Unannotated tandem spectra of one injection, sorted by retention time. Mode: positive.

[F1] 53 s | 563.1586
185.9824, 0.194; 205.0639, 0.195; 212.0346, 0.223; 213.0402, 0.239; 230.0494, 0.264; 242.0481, 0.296; 260.0545, 0.559; 334.1174, 0.208; 358.0317, 1.000; 399.0630, 0.347; 464.1728, 0.309; 465.1931, 0.639; 466.1895, 0.172; 563.1598, 0.487

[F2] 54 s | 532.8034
188.1268, 0.054; 206.1367, 0.045; 214.0802, 0.023; 225.1107, 1.000; 226.1136, 0.061; 227.1079, 0.026; 244.0838, 0.088; 246.1234, 0.040; 262.0929, 0.027; 327.6764, 0.607; 328.1781, 0.185; 328.6794, 0.037

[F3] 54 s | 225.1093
114.0233, 0.283; 142.0155, 0.071; 142.0328, 0.232; 170.1297, 0.290; 178.0322, 0.266; 180.0258, 0.256; 206.1412, 0.350; 209.0885, 0.199; 214.0662, 0.290; 225.1077, 1.000

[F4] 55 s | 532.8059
188.1275, 0.057; 206.1385, 0.031; 214.0762, 0.035; 216.1062, 0.047; 225.1112, 1.000; 226.1172, 0.040; 227.1161, 0.020; 244.0877, 0.089; 327.6753, 0.688; 328.1799, 0.189; 328.6775, 0.095; 515.1331, 0.020

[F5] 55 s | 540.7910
188.1286, 0.040; 206.1370, 1.000; 207.1398, 0.092; 230.0453, 0.053; 233.0953, 0.028; 260.0575, 0.199; 335.1250, 0.064; 335.6585, 0.081; 336.1261, 0.030; 390.1156, 0.059; 463.1945, 0.049; 465.1880, 0.311; 466.1953, 0.117; 467.1875, 0.033

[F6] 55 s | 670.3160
202.0480, 0.164; 212.0349, 0.182; 242.0512, 0.125; 260.0587, 0.510; 269.1176, 0.101; 278.0693, 0.112; 317.1097, 0.123; 335.1255, 0.334; 390.1168, 0.189; 462.2119, 0.115; 465.1872, 1.000; 465.2649, 0.122; 466.1903, 0.362; 466.2792, 0.121

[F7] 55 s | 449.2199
187.0931, 0.076; 189.1288, 0.068; 206.1402, 0.413; 207.1456, 0.070; 218.0652, 0.032; 228.1227, 0.061; 243.1077, 0.070; 244.0928, 1.000; 245.0900, 0.216; 246.0991, 0.089

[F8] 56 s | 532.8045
188.1262, 0.060; 206.1371, 0.076; 214.0773, 0.032; 225.1111, 1.000; 225.1466, 0.023; 226.1127, 0.028; 227.1067, 0.052; 244.0843, 0.073; 327.6770, 0.661; 328.1804, 0.221; 328.6765, 0.058; 329.6797, 0.035; 330.1753, 0.027

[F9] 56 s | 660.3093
195.0644, 0.055; 206.1375, 0.053; 220.0455, 0.047; 249.0542, 0.065; 250.0536, 0.167; 268.0759, 0.053; 323.1230, 0.063; 325.1255, 0.124; 335.1085, 0.062; 437.1797, 0.055; 453.1905, 0.114; 454.1841, 0.083; 455.1859, 1.000; 456.1870, 0.347

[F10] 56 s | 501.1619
182.0231, 0.118; 188.1257, 0.494; 212.0339, 0.157; 240.0264, 0.116; 260.0578, 0.542; 278.0622, 0.094; 283.0767, 0.188; 296.0311, 0.482; 297.0377, 0.156; 298.0324, 0.259; 335.1256, 0.194; 336.1323, 0.097; 337.0643, 0.114; 465.1908, 1.000

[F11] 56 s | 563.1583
230.0464, 0.150; 242.0482, 0.453; 243.0497, 0.094; 260.0569, 0.381; 278.0735, 0.186; 335.1217, 0.183; 356.0254, 0.115; 358.0314, 1.000; 359.0312, 0.150; 372.1228, 0.133; 390.1254, 0.096; 464.1902, 0.294; 465.1857, 0.410; 563.1615, 0.349

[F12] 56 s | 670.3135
205.0605, 0.115; 230.0455, 0.133; 235.0897, 0.094; 260.0587, 0.195; 261.0617, 0.089; 333.1298, 0.096; 335.1210, 0.412; 388.1266, 0.093; 390.1212, 0.090; 429.1692, 0.106; 463.1830, 0.089; 464.1916, 0.234; 465.1887, 1.000; 466.1937, 0.278

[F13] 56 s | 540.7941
188.1260, 0.102; 206.1364, 1.000; 207.1396, 0.082; 212.0354, 0.105; 242.0412, 0.069; 260.0591, 0.137; 335.1234, 0.048; 336.1623, 0.058; 390.1281, 0.042; 447.1832, 0.053; 463.1913, 0.055; 465.1895, 0.469; 466.1929, 0.137; 467.1931, 0.046

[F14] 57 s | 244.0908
169.0162, 0.194; 244.0910, 1.000

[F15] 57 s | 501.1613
188.1246, 0.513; 203.9943, 0.130; 206.1358, 0.232; 212.0382, 0.310; 230.0435, 0.287; 242.0416, 0.157; 260.0553, 0.388; 280.0174, 0.111; 296.0359, 0.848; 298.0289, 0.235; 335.1235, 0.115; 390.1198, 0.138; 465.1837, 1.000; 466.1895, 0.486

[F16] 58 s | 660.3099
223.0620, 0.045; 250.0530, 0.169; 266.0752, 0.048; 268.0630, 0.058; 322.1111, 0.062; 325.1183, 0.131; 419.1596, 0.034; 437.1753, 0.044; 453.1870, 0.081; 454.1866, 0.123; 455.1841, 1.000; 456.1863, 0.238; 456.2528, 0.041; 457.1823, 0.094

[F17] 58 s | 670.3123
188.1269, 0.089; 212.0354, 0.152; 229.1601, 0.068; 230.0460, 0.103; 260.0561, 0.198; 303.0786, 0.097; 335.1188, 0.084; 390.1280, 0.168; 463.2116, 0.071; 464.1271, 0.080; 464.1931, 0.074; 465.1891, 1.000; 466.1923, 0.170; 533.2842, 0.072

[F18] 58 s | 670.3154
188.1248, 0.149; 210.0471, 0.091; 212.0351, 0.115; 242.0484, 0.089; 260.0526, 0.296; 333.1292, 0.086; 335.1227, 0.386; 390.1237, 0.088; 391.1206, 0.092; 464.1107, 0.103; 464.1538, 0.154; 465.1874, 1.000; 466.1891, 0.155; 468.2446, 0.088

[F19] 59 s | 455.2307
116.0650, 0.090; 206.1365, 1.000; 228.1215, 0.106; 230.0997, 0.127; 249.0770, 0.119; 250.0583, 0.111; 253.1212, 0.076; 268.0942, 0.078; 305.1690, 0.166; 322.1081, 0.148; 323.1125, 0.069; 325.1905, 0.068; 435.2212, 0.831; 436.2256, 0.327

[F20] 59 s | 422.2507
181.0857, 0.255; 188.1285, 0.443; 198.0934, 0.219; 199.1039, 0.320; 206.1364, 0.369; 217.1220, 1.000; 218.1286, 0.354; 228.1054, 0.228; 249.1572, 0.255; 304.1738, 0.222; 308.1679, 0.308; 319.6827, 0.369; 328.1597, 0.231; 362.1695, 0.231

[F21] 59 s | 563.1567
212.0315, 0.186; 242.0426, 0.525; 260.0539, 0.654; 278.0634, 0.194; 335.1226, 0.189; 358.0295, 0.883; 359.0418, 0.273; 359.2621, 0.243; 361.1771, 0.262; 399.0546, 0.201; 464.1811, 0.232; 465.1860, 1.000; 465.2421, 0.177; 466.1906, 0.268

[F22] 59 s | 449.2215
148.0541, 0.094; 206.1434, 0.153; 214.1460, 0.096; 226.1218, 0.073; 244.0909, 1.000; 245.0937, 0.240; 246.0890, 0.100; 247.1094, 0.043; 447.2293, 0.056

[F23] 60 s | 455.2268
206.1355, 0.429; 228.1225, 0.168; 230.0938, 0.125; 247.0999, 0.108; 249.1191, 0.098; 250.0553, 0.213; 253.1073, 0.130; 302.1458, 0.110; 305.1637, 0.272; 322.1025, 0.121; 336.0949, 0.108; 418.2159, 0.120; 435.2250, 1.000; 436.2270, 0.154

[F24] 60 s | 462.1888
188.1159, 0.277; 206.1479, 0.406; 212.0401, 0.336; 242.0480, 0.378; 259.0475, 0.450; 260.0525, 0.701; 332.1196, 0.390; 334.1177, 1.000; 335.1239, 0.414; 342.1010, 0.259; 371.1018, 0.315; 373.1187, 0.245; 389.1130, 0.239; 460.1923, 0.709

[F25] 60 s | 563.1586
206.1376, 0.160; 212.0343, 0.311; 230.0428, 0.157; 260.0519, 0.490; 334.1147, 0.174; 335.1401, 0.169; 340.0240, 0.196; 341.0327, 0.182; 356.0441, 0.181; 358.0319, 1.000; 464.1772, 0.205; 465.1812, 0.436; 466.1851, 0.211; 563.1594, 0.469

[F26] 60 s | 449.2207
205.1313, 0.047; 206.1393, 0.173; 228.1245, 0.097; 244.0925, 1.000; 245.0961, 0.192; 246.1456, 0.055; 247.0725, 0.054; 266.1397, 0.044; 280.1689, 0.059; 433.7543, 0.035; 446.3031, 0.043; 447.3736, 0.029

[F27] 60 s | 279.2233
76.0731, 0.380; 136.0740, 0.104; 206.0819, 0.035; 206.1354, 1.000; 246.1007, 0.174

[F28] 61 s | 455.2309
206.1362, 0.596; 221.0430, 0.075; 228.1219, 0.244; 230.0898, 0.080; 248.1090, 0.160; 249.1246, 0.142; 251.1489, 0.070; 257.1493, 0.062; 278.1169, 0.063; 305.1655, 0.169; 322.1121, 0.240; 325.1232, 0.134; 435.2271, 1.000; 436.2346, 0.133

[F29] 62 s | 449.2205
206.1364, 0.186; 212.0224, 0.056; 244.0946, 1.000; 245.0925, 0.147; 245.1838, 0.053; 246.0866, 0.136; 246.1495, 0.025; 247.1284, 0.060; 360.0192, 0.046

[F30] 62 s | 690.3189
215.0792, 0.108; 244.0852, 0.215; 260.0576, 0.102; 340.0975, 0.105; 374.1447, 0.281; 395.0085, 0.108; 449.2137, 0.373; 465.1818, 0.242; 470.1544, 0.111; 471.1610, 0.135; 485.1956, 1.000; 486.2004, 0.319; 487.1845, 0.251; 488.1567, 0.475

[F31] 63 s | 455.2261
159.0633, 0.146; 188.1350, 0.197; 206.1360, 0.561; 207.1396, 0.143; 228.1206, 1.000; 230.0936, 0.321; 250.0555, 0.152; 252.0488, 0.143; 302.1498, 0.185; 306.1712, 0.120; 360.1551, 0.191; 417.2174, 0.127; 435.2269, 0.888; 436.2420, 0.158

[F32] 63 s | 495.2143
206.1350, 0.176; 214.0726, 0.448; 226.0716, 0.226; 244.0822, 0.814; 262.0952, 0.317; 279.1107, 0.095; 288.1956, 0.117; 290.0878, 0.514; 319.1352, 0.091; 319.1719, 0.137; 331.1168, 0.128; 374.1444, 0.338; 449.2146, 1.000; 450.2173, 0.299

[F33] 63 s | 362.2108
115.0880, 0.066; 157.0822, 0.500; 176.1009, 0.131; 195.0344, 0.095; 225.1089, 0.084; 228.1181, 1.000; 229.1175, 0.201; 246.7848, 0.024; 281.1271, 0.102; 286.9695, 0.036; 301.1921, 0.094; 326.1487, 0.075; 360.2749, 0.050; 362.2071, 0.066

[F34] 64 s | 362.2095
125.0668, 0.067; 157.0806, 0.146; 175.9336, 0.083; 226.1033, 0.035; 228.1178, 1.000; 229.1233, 0.229; 229.1597, 0.106; 230.0814, 0.065; 231.9512, 0.022; 360.1991, 0.026; 360.2485, 0.027

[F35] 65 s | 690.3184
206.1321, 0.360; 214.0768, 0.452; 228.1118, 0.346; 237.0887, 0.350; 244.0829, 0.572; 260.0498, 0.343; 335.1208, 0.346; 374.1475, 0.548; 375.1720, 0.438; 449.2142, 1.000; 485.1863, 0.993; 486.1742, 0.594; 487.1917, 0.541; 488.1703, 0.908

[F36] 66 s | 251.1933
87.9699, 0.044; 120.0772, 0.035; 170.1171, 0.079; 188.1236, 0.165; 189.1242, 0.026; 192.1427, 0.056; 204.0559, 0.050; 206.0971, 0.034; 206.1367, 1.000; 206.2084, 0.022; 207.1420, 0.198; 212.0327, 0.039

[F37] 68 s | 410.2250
102.0577, 0.036; 146.0593, 0.036; 170.1163, 0.068; 188.0677, 0.117; 188.1026, 0.038; 188.1279, 0.084; 197.0293, 0.043; 200.9974, 0.034; 205.0979, 0.217; 206.1375, 1.000; 207.1392, 0.053; 316.8838, 0.029; 392.1476, 0.045; 408.1724, 0.048

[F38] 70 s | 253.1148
120.0770, 0.571; 141.1630, 0.219; 144.0763, 0.234; 166.0856, 1.000; 206.1348, 0.198; 207.1179, 0.162; 207.1379, 0.380; 208.1169, 0.190; 208.1472, 0.219; 210.8645, 0.028; 217.1619, 0.195; 234.9460, 0.172; 235.1068, 0.093; 253.1188, 0.296

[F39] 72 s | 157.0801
97.1021, 0.831; 111.0797, 0.729; 139.9626, 0.602; 157.0830, 1.000

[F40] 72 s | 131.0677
111.0206, 0.251; 113.0572, 1.000; 113.9638, 0.400; 131.0688, 0.311

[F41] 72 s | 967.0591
206.1416, 0.031; 228.1156, 0.050; 250.9137, 0.035; 319.9296, 0.030; 321.9220, 0.047; 369.1764, 0.027; 612.9838, 0.047; 789.9863, 0.123; 921.9033, 0.041; 922.0098, 1.000; 922.2689, 0.032; 922.9072, 0.038; 923.0135, 0.293; 924.0072, 0.040

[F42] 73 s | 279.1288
114.0443, 0.575; 121.1050, 0.900; 136.0757, 0.950; 156.0771, 0.833; 160.0426, 0.567; 217.0943, 0.558; 228.0272, 0.600; 234.0804, 0.500; 234.1652, 0.816; 236.0045, 0.625; 245.0892, 0.617; 262.1151, 1.000; 276.1466, 0.575; 277.2029, 0.858

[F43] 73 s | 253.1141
85.1011, 0.299; 99.1141, 0.241; 120.0803, 0.408; 121.0647, 0.272; 148.0780, 0.316; 166.0840, 1.000; 166.1119, 0.388; 169.9259, 0.238; 183.1063, 0.252; 189.1419, 0.208; 207.1170, 0.564; 207.1433, 0.371; 235.0999, 0.310; 236.9731, 0.259

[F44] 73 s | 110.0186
87.0052, 0.240; 89.5010, 0.292; 98.5112, 1.000; 110.0164, 0.232

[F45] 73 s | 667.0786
228.1130, 0.089; 248.9137, 0.069; 291.8809, 0.071; 309.9445, 0.063; 329.9634, 0.108; 447.1707, 0.070; 451.8949, 0.079; 473.9719, 0.080; 478.9646, 0.069; 540.0270, 0.153; 604.6021, 0.074; 622.0310, 1.000; 623.0400, 0.165; 625.0375, 0.077

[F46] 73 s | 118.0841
118.0645, 0.127; 118.0859, 1.000

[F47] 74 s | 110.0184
89.5071, 1.000; 91.3173, 0.035; 98.5106, 0.895

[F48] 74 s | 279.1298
116.0741, 0.472; 119.0545, 0.142; 120.0804, 0.220; 147.0349, 0.142; 156.0250, 0.222; 166.0846, 0.313; 175.0802, 0.195; 188.1295, 0.227; 193.9254, 0.174; 200.0663, 0.155; 230.1297, 0.146; 233.0376, 0.144; 235.1008, 0.163; 279.1329, 1.000

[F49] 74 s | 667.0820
225.9904, 0.074; 228.9133, 0.074; 266.9630, 0.063; 287.9353, 0.075; 310.0210, 0.134; 317.1148, 0.065; 393.9771, 0.086; 465.1820, 0.065; 477.9893, 0.083; 540.0037, 0.120; 540.9972, 0.102; 622.0259, 1.000; 623.0297, 0.216; 633.1008, 0.094

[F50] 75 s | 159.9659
97.9670, 0.224; 113.9640, 0.675; 131.0917, 0.263; 141.0892, 0.345; 141.9591, 1.000; 142.0672, 0.373; 142.9572, 0.333; 159.9694, 0.941

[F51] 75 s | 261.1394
99.0418, 0.238; 109.1055, 0.248; 112.0396, 0.266; 129.0646, 0.321; 189.1248, 0.286; 198.1057, 0.203; 215.1370, 0.059; 238.9507, 0.114; 246.0525, 0.131; 261.1393, 1.000

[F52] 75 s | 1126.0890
118.0597, 0.042; 188.0684, 0.251; 189.0679, 0.072; 205.0961, 1.000; 206.0983, 0.118; 228.1128, 0.059; 282.1437, 0.041; 676.9939, 0.035; 776.0221, 0.048; 791.9482, 0.087; 921.9141, 0.038; 922.0101, 0.264; 923.0474, 0.072; 969.4213, 0.036

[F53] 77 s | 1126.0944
188.0692, 0.453; 205.0963, 1.000; 205.1421, 0.033; 205.1911, 0.040; 206.0948, 0.211; 267.9980, 0.033; 413.0217, 0.048; 441.2434, 0.057; 646.0382, 0.036; 863.5600, 0.055; 872.9228, 0.038; 922.0062, 0.464; 923.0191, 0.217; 1008.0240, 0.042

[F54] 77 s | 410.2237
144.0784, 0.099; 188.0682, 0.518; 188.1257, 0.201; 189.0722, 0.264; 196.1514, 0.136; 205.0969, 0.774; 206.1017, 0.125; 206.1346, 1.000; 207.1418, 0.212; 223.1081, 0.116; 228.1219, 0.098; 252.0537, 0.105; 275.8597, 0.094; 299.0191, 0.088

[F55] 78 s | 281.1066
120.0806, 0.400; 130.0632, 0.375; 136.0722, 0.331; 152.9006, 0.290; 166.0861, 1.000; 175.0873, 0.371; 223.1057, 0.196; 246.0790, 0.298; 263.1021, 0.502; 264.1016, 0.347; 279.1580, 0.229

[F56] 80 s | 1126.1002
188.0691, 0.673; 189.0714, 0.096; 205.0963, 1.000; 206.0996, 0.264; 229.9145, 0.086; 317.9850, 0.069; 584.9611, 0.067; 616.8672, 0.062; 631.9270, 0.067; 677.9966, 0.063; 922.0134, 0.449; 923.0095, 0.222; 923.9927, 0.062; 999.9666, 0.068

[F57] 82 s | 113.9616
112.9898, 0.189; 113.9646, 0.281; 114.0903, 1.000

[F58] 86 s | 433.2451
119.9997, 0.029; 171.0622, 0.028; 188.0689, 0.175; 189.0738, 0.024; 204.0571, 0.029; 205.0978, 0.240; 205.1298, 0.037; 228.1185, 1.000; 229.1227, 0.086; 229.1595, 0.024; 230.1560, 0.021; 301.9931, 0.049; 415.2153, 0.022

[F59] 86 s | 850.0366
228.1154, 0.637; 229.1201, 0.237; 229.1503, 0.302; 345.1497, 0.248; 369.9562, 0.403; 379.9503, 0.205; 414.9441, 0.194; 471.9643, 0.245; 568.4429, 0.194; 675.0068, 0.266; 680.8542, 0.252; 796.1987, 0.234; 807.9970, 1.000; 808.9996, 0.342

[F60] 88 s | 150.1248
90.9039, 0.431; 119.0829, 0.349; 150.1259, 1.000

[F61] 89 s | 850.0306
129.0525, 0.152; 228.0880, 0.159; 297.1020, 0.273; 305.0528, 0.161; 307.9743, 0.189; 323.9828, 0.205; 378.9960, 0.139; 413.9714, 0.180; 479.9921, 0.134; 537.2835, 0.182; 635.6299, 0.223; 703.6511, 0.241; 807.9989, 1.000; 808.9896, 0.146

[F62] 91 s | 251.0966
154.0818, 0.180; 170.1130, 0.169; 186.0214, 0.174; 188.1168, 0.042; 206.1329, 1.000; 213.9981, 0.134; 235.0065, 0.143; 251.0958, 0.132

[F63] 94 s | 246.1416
130.1212, 0.152; 144.0566, 0.221; 183.1064, 0.052; 201.1165, 0.184; 229.1180, 1.000; 230.1261, 0.123; 244.2075, 0.133

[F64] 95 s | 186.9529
163.9324, 1.000; 169.1180, 0.985; 181.9482, 0.941

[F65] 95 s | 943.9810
228.1191, 0.901; 524.2346, 0.264; 632.9008, 0.549; 672.1095, 0.659; 696.3783, 0.802; 749.0067, 0.571; 846.2794, 1.000; 847.0967, 0.637; 856.9016, 0.714; 868.7413, 0.319; 876.4645, 0.264; 923.3536, 0.472

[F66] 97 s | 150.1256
119.0831, 0.503; 131.9303, 0.291; 132.0079, 0.410; 140.1326, 0.203; 150.1294, 1.000

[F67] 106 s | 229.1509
86.0903, 0.070; 116.0717, 0.264; 184.1182, 0.073; 201.7837, 0.028; 207.0103, 0.079; 211.1057, 0.111; 229.1536, 1.000

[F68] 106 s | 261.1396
86.0983, 0.215; 132.0982, 0.235; 159.0847, 0.114; 199.1135, 0.099; 215.1173, 0.128; 226.1265, 0.063; 230.1155, 0.065; 231.1720, 0.058; 243.1267, 0.072; 244.1213, 0.211; 245.0910, 0.127; 261.1389, 1.000

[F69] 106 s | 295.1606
120.0796, 0.249; 136.0803, 0.410; 165.0512, 0.414; 182.0759, 0.146; 183.0819, 0.257; 248.1501, 0.257; 266.1469, 0.226; 277.1173, 0.180; 277.2452, 0.057; 279.1437, 0.218; 293.1129, 0.537; 295.1622, 1.000

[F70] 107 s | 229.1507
86.0960, 0.172; 103.0725, 0.038; 116.0684, 0.335; 116.0888, 0.042; 116.1117, 0.009; 125.0572, 0.022; 128.9483, 0.028; 146.9539, 0.032; 168.0257, 0.047; 180.0471, 0.029; 186.9537, 0.051; 213.1163, 0.040; 229.1525, 1.000

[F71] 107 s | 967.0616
228.1149, 0.036; 453.9505, 0.044; 565.9688, 0.046; 677.9769, 0.044; 678.0113, 0.048; 789.9930, 0.107; 922.0132, 1.000; 922.1218, 0.031; 922.9046, 0.034; 923.0200, 0.197; 923.8969, 0.029; 923.9933, 0.038; 924.0414, 0.040; 946.6941, 0.036

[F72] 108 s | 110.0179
89.0078, 0.198; 89.5078, 0.279; 89.8189, 0.045; 98.5115, 1.000; 110.0183, 0.153

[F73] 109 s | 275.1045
119.0890, 0.138; 182.9474, 0.068; 217.1078, 0.114; 234.9508, 0.050; 258.2496, 0.025; 275.1053, 1.000

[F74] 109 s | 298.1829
111.1140, 0.202; 160.0281, 0.171; 166.9099, 0.157; 179.0665, 0.207; 182.9946, 0.155; 188.1254, 0.171; 221.1078, 0.148; 239.2304, 0.248; 244.1616, 0.164; 253.1262, 0.543; 257.2430, 0.164; 263.2265, 0.238; 279.0532, 0.157; 298.1817, 1.000

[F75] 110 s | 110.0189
89.5052, 0.422; 97.5183, 0.143; 98.5115, 1.000; 98.7671, 0.067; 99.0113, 0.036

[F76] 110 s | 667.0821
326.6672, 0.065; 341.7679, 0.064; 455.9841, 0.097; 501.2372, 0.062; 540.0122, 0.084; 540.9834, 0.064; 607.2793, 0.061; 622.0314, 1.000; 622.2731, 0.068; 623.0277, 0.151; 648.6046, 0.069; 653.1576, 0.079; 657.1329, 0.073; 663.3307, 0.109

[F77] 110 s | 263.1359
127.0829, 0.088; 166.0811, 0.113; 167.9094, 0.113; 208.9015, 0.046; 217.1430, 0.065; 225.8601, 0.095; 261.1158, 0.144; 263.1359, 1.000

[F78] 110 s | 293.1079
120.9844, 0.164; 132.0861, 0.189; 136.0728, 0.344; 166.0906, 0.395; 182.0810, 1.000; 188.0665, 0.567; 199.0851, 0.177; 240.0458, 0.311; 253.2864, 0.269; 274.1178, 0.248; 275.1033, 0.181; 275.2689, 0.252

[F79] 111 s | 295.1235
120.0800, 0.585; 130.0456, 0.140; 133.0516, 0.161; 149.0630, 0.144; 166.0839, 1.000; 186.0873, 0.135; 209.0991, 0.198; 213.0398, 0.146; 213.1226, 0.144; 232.0974, 0.274; 251.1922, 0.195; 278.1004, 0.293; 293.1325, 0.203; 295.1274, 0.494

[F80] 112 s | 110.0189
97.5111, 0.336; 98.5117, 1.000; 99.0944, 0.052

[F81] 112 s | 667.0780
111.0727, 0.061; 136.0766, 0.080; 176.0911, 0.075; 227.1025, 0.061; 229.9175, 0.116; 256.1008, 0.068; 274.9239, 0.074; 443.2209, 0.079; 477.9950, 0.125; 539.9872, 0.127; 555.7844, 0.097; 614.2260, 0.075; 622.0294, 1.000; 623.0280, 0.088

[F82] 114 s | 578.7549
167.1143, 0.277; 190.1115, 0.149; 195.0873, 0.173; 334.1617, 0.149; 357.1582, 0.154; 410.2360, 0.170; 416.7066, 0.186; 421.1880, 0.175; 505.2393, 0.147; 542.8594, 0.172; 563.6630, 0.203; 576.6130, 0.152; 576.7836, 0.262; 578.7573, 1.000

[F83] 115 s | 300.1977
89.0582, 0.094; 110.0710, 0.115; 182.9444, 0.106; 223.1499, 0.038; 239.2439, 0.074; 242.8733, 0.036; 255.2686, 0.098; 257.2447, 0.044; 258.0354, 0.057; 259.9305, 0.118; 283.1381, 0.058; 283.1766, 1.000; 284.1731, 0.139; 297.1817, 0.138

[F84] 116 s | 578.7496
145.0177, 0.570; 183.1088, 0.628; 194.0955, 0.698; 213.1360, 0.663; 239.1078, 1.000; 246.2000, 0.576; 282.1090, 0.477; 412.0843, 0.471; 428.8785, 0.512; 437.1949, 0.535; 452.7066, 0.494; 508.2552, 0.564; 537.2328, 0.808; 569.4192, 0.820

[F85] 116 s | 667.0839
98.0600, 0.098; 174.0780, 0.086; 269.9318, 0.129; 290.9254, 0.075; 310.9495, 0.080; 391.9769, 0.088; 405.2022, 0.081; 540.0043, 0.164; 622.0289, 1.000; 623.0375, 0.168; 632.1401, 0.087; 648.7131, 0.113; 663.7088, 0.161; 665.5367, 0.092

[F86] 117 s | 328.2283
102.0919, 0.155; 120.0760, 0.144; 156.0089, 0.114; 166.0831, 0.183; 247.1098, 0.188; 248.1157, 0.196; 264.8760, 0.145; 277.1605, 0.193; 283.1738, 0.897; 284.1726, 0.150; 284.2102, 0.132; 310.1245, 0.130; 313.1803, 0.171; 328.2291, 1.000

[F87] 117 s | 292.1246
111.0430, 0.079; 143.1155, 0.178; 188.0718, 1.000; 189.0811, 0.201; 195.1058, 0.184; 205.0972, 0.243; 208.1007, 0.178; 225.9830, 0.280; 235.0766, 0.299; 237.1694, 0.237; 246.1365, 0.336; 278.2227, 0.053

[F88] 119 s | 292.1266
115.0542, 0.289; 120.0805, 0.221; 159.0876, 0.337; 174.1351, 0.119; 188.0717, 0.830; 189.0696, 0.292; 205.1073, 0.415; 206.0996, 0.109; 246.1281, 0.214; 250.9878, 0.224; 275.2513, 0.211; 292.1276, 1.000

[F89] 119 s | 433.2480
150.0621, 0.121; 182.0534, 0.127; 218.1347, 0.105; 219.0720, 0.102; 219.1382, 0.100; 228.1183, 1.000; 229.1193, 0.193; 268.1225, 0.093; 269.1418, 0.096; 276.1453, 0.109; 297.7054, 0.104; 304.2375, 0.093; 332.1658, 0.093; 403.2050, 0.098

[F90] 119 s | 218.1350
84.9587, 0.028; 88.0765, 0.113; 99.0843, 0.041; 130.0652, 0.024; 132.0780, 0.030; 144.0603, 0.023; 144.0818, 0.293; 144.1085, 0.026; 145.0823, 0.097; 171.0913, 0.018; 188.0803, 0.025; 200.1226, 0.024; 213.9546, 0.028; 218.1366, 1.000

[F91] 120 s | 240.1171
111.0423, 0.798; 129.0972, 1.000; 170.9114, 0.495; 223.1314, 0.959

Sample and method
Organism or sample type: Homo sapiens
Instrument: maXis
Study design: Skin swab extracts from human subjects, including lesions, were analysed by LC-MS/MS for untargeted metabolomics. Swabs were arranged on two plates, with blanks, pooled QCs, saline and lotion controls.
Preparation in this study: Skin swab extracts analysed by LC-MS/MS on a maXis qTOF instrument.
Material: skin swab extract
Study: skin swabs
